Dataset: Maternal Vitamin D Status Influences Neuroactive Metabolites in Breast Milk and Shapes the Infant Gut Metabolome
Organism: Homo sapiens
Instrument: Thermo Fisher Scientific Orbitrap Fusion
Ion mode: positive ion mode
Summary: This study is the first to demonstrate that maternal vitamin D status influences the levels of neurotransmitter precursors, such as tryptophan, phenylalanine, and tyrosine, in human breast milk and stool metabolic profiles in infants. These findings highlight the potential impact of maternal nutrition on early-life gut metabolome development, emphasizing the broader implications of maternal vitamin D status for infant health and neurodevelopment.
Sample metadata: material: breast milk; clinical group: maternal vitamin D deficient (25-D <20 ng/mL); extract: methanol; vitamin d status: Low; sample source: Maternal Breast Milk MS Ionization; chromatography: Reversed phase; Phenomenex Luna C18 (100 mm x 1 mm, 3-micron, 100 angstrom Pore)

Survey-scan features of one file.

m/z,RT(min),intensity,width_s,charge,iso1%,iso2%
391.3417,29.09,3.4e4,12,-,-,-
207.1240,29.09,2.8e4,237,-,-,-
371.3285,29.09,2.5e4,6,-,-,-
413.3237,29.12,4.5e4,11,1,22,-
408.3683,29.14,2.1e4,10,-,-,-
116.0706,29.14,1.3e4,41,-,-,-
146.9803,29.15,9.5e4,6,-,-,-
369.2977,29.15,2.6e4,10,1,22,-
166.0975,29.20,1.4e4,56,-,-,-
111.0203,29.21,7.1e4,9,-,-,-
347.3156,29.21,1.7e4,14,-,-,-
303.2894,29.21,1.2e4,4,-,-,-
146.9803,29.26,8.5e4,2,-,-,-
138.0174,29.26,1.2e4,80,-,-,-
371.3006,29.30,2.3e4,10,-,-,-
146.9803,29.32,9.4e4,4,-,-,-
371.3002,29.33,2.0e4,3,-,-,-
439.3205,29.33,1.8e4,11,1,33,-
111.0204,29.33,4.4e4,2,-,-,-
141.9833,29.34,2.5e4,13,-,-,-
146.9803,29.36,8.7e4,2,-,-,-
459.3949,29.36,1.1e4,3,-,-,-
639.5553,29.37,1.6e4,7,1,53,-
371.3006,29.39,2.2e4,9,-,-,-
146.9803,29.39,8.8e4,3,-,-,-
146.9803,29.44,8.8e4,4,-,-,-
475.3754,29.45,3.5e4,4,-,-,-
615.4645,29.45,3.2e4,14,1,41,-
500.4213,29.45,1.6e4,8,-,-,-
641.4776,29.45,1.4e4,3,-,-,-
365.1573,29.45,1.4e4,4,-,-,-
174.0761,29.47,1.5e4,40,-,-,-
111.0203,29.48,8.2e4,6,-,-,-
146.9803,29.50,9.2e4,6,-,-,-
537.1654,29.50,3.1e4,126,-,-,-
141.9833,29.50,2.5e4,54,-,-,-
538.1624,29.50,2.1e4,122,-,-,-
147.0652,29.50,2.7e4,52,-,-,-
523.8727,29.54,1.2e4,11,-,-,-
111.0203,29.56,6.4e4,4,-,-,-
371.3007,29.56,1.8e4,3,-,-,-
146.9803,29.60,8.0e4,2,1,9,-
111.0203,29.65,7.1e4,4,-,-,-
536.1650,29.69,7.4e4,142,-,-,-
139.9879,29.69,6.4e4,25,-,-,-
557.0942,29.69,2.3e4,14,-,-,-
111.0204,29.70,6.9e4,2,-,-,-
111.0203,29.75,6.4e4,5,-,-,-
146.9803,29.76,8.7e4,7,-,-,-
371.3004,29.76,1.6e4,4,-,-,-
604.4855,29.77,3.4e4,12,-,-,-
454.3969,29.77,1.6e4,3,-,-,-
639.5552,29.77,1.5e4,3,-,-,-
500.4213,29.77,1.3e4,4,-,-,-
641.5709,29.77,1.3e4,4,-,-,-
544.4100,29.77,1.2e4,2,-,-,-
380.2093,29.78,1.7e4,4,-,-,-
147.9311,29.78,5.0e4,18,-,-,-
371.3006,29.81,2.2e4,10,-,-,-
111.0204,29.82,6.9e4,5,-,-,-
146.9803,29.84,9.1e4,3,-,-,-
550.6282,29.85,4.8e4,2,-,-,-
147.0652,29.85,2.6e4,5,-,-,-
545.4235,29.85,2.5e4,2,-,-,-
470.4203,29.85,1.9e4,3,-,-,-
616.4672,29.85,1.9e4,2,-,-,-
577.3949,29.85,1.8e4,3,1,45,-
601.4433,29.85,1.7e4,2,-,-,-
641.4779,29.85,1.5e4,5,-,-,-
531.4072,29.85,1.5e4,2,-,-,-
552.4981,29.85,1.5e4,2,-,-,-
602.4462,29.85,1.3e4,1,-,-,-
641.5706,29.85,1.3e4,3,-,-,-
476.3792,29.85,1.2e4,2,-,-,-
146.9803,29.88,8.1e4,3,-,-,-
111.0203,29.91,7.6e4,4,-,-,-
111.0203,29.95,8.3e4,2,-,-,-
100.5100,29.95,1.5e4,15,-,-,-
639.5553,29.97,1.7e4,7,-,-,-
531.4074,29.97,1.7e4,8,1,38,-
552.4982,29.97,1.6e4,7,-,-,-
146.9803,29.99,9.0e4,4,-,-,-
305.1571,29.99,8.7e4,37,-,-,-
111.0203,29.99,7.4e4,5,-,-,-
349.1833,29.99,6.0e4,52,-,-,-
604.4856,29.99,3.2e4,8,-,-,-
129.0546,29.99,3.1e4,38,-,-,-
137.0249,29.99,1.8e4,39,-,-,-
331.2091,29.99,1.4e4,19,-,-,-
118.0863,29.99,1.2e4,8,-,-,-
618.4826,30.00,1.4e4,7,-,-,-
459.3857,30.02,1.3e4,14,-,-,-
434.3013,30.02,2.4e4,10,1,17,-
371.3006,30.02,2.0e4,10,-,-,-
160.0968,30.05,2.7e4,2,-,-,-
146.9803,30.05,8.5e4,2,-,-,-
147.0652,30.05,2.5e4,26,-,-,-
174.0761,30.05,1.6e4,15,-,-,-
500.4120,30.06,1.9e4,10,-,-,-
111.0203,30.07,6.3e4,2,-,-,-
146.9803,30.08,9.2e4,3,-,-,-
147.9311,30.08,5.3e4,11,-,-,-
111.0203,30.10,6.8e4,7,-,-,-
643.5863,30.10,1.5e4,3,-,-,-
146.9803,30.11,8.6e4,2,-,-,-
475.3754,30.11,3.6e4,3,1,36,-
409.2714,30.11,3.1e4,5,1,35,-
437.2356,30.11,2.2e4,18,-,-,-
380.2093,30.11,2.1e4,10,1,28,-
481.2615,30.11,1.6e4,3,-,-,-
123.9644,30.11,1.5e4,238,-,-,-
453.3937,30.12,4.6e4,5,1,23,-
485.3838,30.12,3.8e4,3,1,35,-
617.4802,30.12,3.0e4,11,-,-,-
545.4232,30.12,2.2e4,2,-,-,-
425.3989,30.12,2.2e4,29,-,-,-
601.4431,30.12,2.1e4,2,1,45,-
551.6315,30.12,2.0e4,3,-,-,-
522.5969,30.12,2.0e4,3,-,-,-
547.4387,30.12,1.7e4,3,-,-,-
579.4611,30.12,1.6e4,3,-,-,-
641.4781,30.12,1.6e4,2,1,48,-
500.4215,30.12,1.5e4,5,-,-,-
616.4666,30.12,1.4e4,3,-,-,-
149.0233,30.12,1.3e4,26,-,-,-
447.3808,30.12,1.2e4,2,1,31,-
395.3038,30.12,1.2e4,8,-,-,-
371.2993,30.13,1.8e4,3,-,-,-
129.0546,30.15,3.1e4,6,-,-,-
603.4441,30.15,1.3e4,6,1,39,-
648.5397,30.15,1.2e4,3,-,-,-
595.4054,30.15,1.2e4,5,1,49,-
416.3734,30.16,3.8e4,6,-,-,-
393.2095,30.16,3.7e4,22,-,-,-
403.3422,30.16,1.6e4,2,-,-,-
116.0706,30.16,1.4e4,114,-,-,-
283.2632,30.16,1.3e4,27,-,-,-
146.9803,30.16,8.6e4,4,-,-,-
147.9311,30.16,5.8e4,102,-,-,-
371.3007,30.16,1.9e4,3,-,-,-
371.3008,30.23,1.9e4,6,-,-,-
559.4176,30.23,1.1e4,11,1,34,-
111.0204,30.26,6.1e4,4,-,-,-
146.9803,30.27,8.7e4,3,1,6,-
129.0546,30.27,3.0e4,11,-,-,-
284.2948,30.28,2.5e4,11,-,-,-
111.0203,30.30,6.8e4,4,-,-,-
500.4214,30.31,1.4e4,5,-,-,-
111.0203,30.35,7.9e4,3,-,-,-
146.9803,30.36,9.1e4,6,-,-,-
515.3914,30.36,1.6e4,7,-,-,-
434.3010,30.36,2.2e4,12,-,-,-
545.4234,30.36,1.7e4,7,-,-,-
147.0652,30.42,2.3e4,9,-,-,-
338.3418,30.43,9.2e4,2,-,-,-
543.4076,30.43,3.3e4,6,1,38,-
522.5969,30.43,2.7e4,6,-,-,-
604.5142,30.43,2.3e4,7,-,-,-
577.3950,30.43,2.2e4,2,-,-,-
587.4876,30.43,2.2e4,3,-,-,-
471.3662,30.43,2.1e4,7,-,-,-
434.3014,30.43,2.0e4,3,-,-,-
371.2965,30.43,1.7e4,2,-,-,-
573.4543,30.43,1.2e4,4,-,-,-
111.0203,30.43,6.4e4,7,-,-,-
500.4121,30.47,2.0e4,5,-,-,-
500.4217,30.47,1.8e4,5,-,-,-
147.0652,30.48,1.9e4,2,-,-,-
146.9803,30.50,8.4e4,2,-,-,-
603.4919,30.51,4.8e4,5,-,-,-
129.0546,30.51,2.9e4,11,-,-,-
195.0877,30.51,2.8e4,26,-,-,-
522.5969,30.51,2.6e4,4,-,-,-
427.3392,30.51,1.5e4,4,-,-,-
262.1342,30.51,1.2e4,7,-,-,-
533.4561,30.51,1.2e4,4,-,-,-
146.9803,30.57,7.8e4,3,-,-,-
459.3857,30.57,1.4e4,10,-,-,-
617.4803,30.60,3.8e4,9,1,41,9
425.3989,30.60,2.6e4,9,-,-,-
311.3138,30.60,2.3e4,4,-,-,-
577.3948,30.60,1.7e4,6,-,-,-
533.3869,30.60,1.7e4,10,-,-,-
486.3866,30.60,1.4e4,10,-,-,-
595.4056,30.60,1.2e4,8,-,-,-
561.4180,30.60,1.2e4,14,-,-,-
146.9803,30.61,8.6e4,3,-,-,-
603.4821,30.61,7.2e4,9,1,51,-
550.6282,30.61,4.3e4,9,-,-,-
307.6914,30.61,2.4e4,19,-,-,-
587.4876,30.61,1.9e4,9,-,-,-
639.5555,30.61,1.6e4,8,-,-,-
371.3008,30.62,2.2e4,13,-,-,-
365.1572,30.62,1.5e4,8,-,-,-
174.0761,30.62,1.3e4,47,-,-,-
310.3104,30.62,8.4e4,8,-,-,-
610.4726,30.62,4.8e4,9,1,24,-
641.5711,30.62,1.2e4,11,-,-,-
545.4233,30.63,2.2e4,9,-,-,-
434.3014,30.63,1.7e4,8,-,-,-
